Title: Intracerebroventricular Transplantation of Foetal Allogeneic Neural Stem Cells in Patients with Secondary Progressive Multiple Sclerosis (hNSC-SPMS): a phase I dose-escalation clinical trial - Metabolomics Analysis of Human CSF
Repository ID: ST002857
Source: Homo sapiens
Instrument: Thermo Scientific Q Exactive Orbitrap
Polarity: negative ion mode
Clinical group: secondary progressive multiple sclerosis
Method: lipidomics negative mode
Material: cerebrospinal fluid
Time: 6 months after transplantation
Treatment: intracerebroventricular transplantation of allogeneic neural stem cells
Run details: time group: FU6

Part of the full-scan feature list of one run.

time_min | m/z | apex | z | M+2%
0.44 | 189.077 | 2.8e4 | - | -
0.44 | 504.994 | 2.6e4 | - | -
0.44 | 209.093 | 2.5e4 | - | -
0.45 | 463.012 | 5.6e4 | - | -
0.45 | 262.102 | 4.1e4 | - | -
0.45 | 282.958 | 2.2e4 | - | -
0.46 | 173.104 | 6.3e4 | - | -
0.46 | 529.038 | 6.1e4 | - | -
0.46 | 422.991 | 5.6e4 | - | -
0.46 | 145.097 | 5.5e4 | - | -
0.46 | 340.987 | 3.8e4 | - | -
0.46 | 212.104 | 3.8e4 | - | -
0.46 | 231.125 | 3.4e4 | - | -
0.46 | 192.958 | 2.7e4 | - | -
0.46 | 218.093 | 2.4e4 | - | -
0.46 | 342.984 | 2.1e4 | - | -
0.46 | 131.081 | 2.1e4 | - | -
0.46 | 302.917 | 2.1e4 | - | -
0.47 | 176.980 | 5.0e4 | - | -
0.47 | 205.098 | 3.2e4 | - | -
0.47 | 179.093 | 2.4e4 | - | -
0.47 | 259.120 | 2.1e4 | - | -
0.48 | 178.977 | 2.5e4 | - | -
0.48 | 323.021 | 1.7e4 | - | -
0.48 | 213.085 | 1.6e4 | - | -
0.48 | 260.981 | 1.4e4 | - | -
0.48 | 170.093 | 1.4e4 | - | -
0.49 | 140.082 | 1.8e4 | - | -
0.49 | 185.082 | 1.7e4 | - | -
0.49 | 166.061 | 1.5e4 | - | -
0.50 | 217.109 | 5.0e4 | - | -
0.50 | 321.120 | 3.3e4 | - | -
0.50 | 264.992 | 2.0e4 | - | -
0.50 | 138.066 | 1.5e4 | - | -
0.51 | 285.026 | 5.1e4 | - | -
0.51 | 399.980 | 1.9e4 | - | -
0.51 | 156.056 | 1.8e4 | - | -
0.51 | 291.147 | 1.4e4 | - | -
0.51 | 209.067 | 5.0e4 | - | -
0.51 | 693.044 | 2.0e4 | - | -
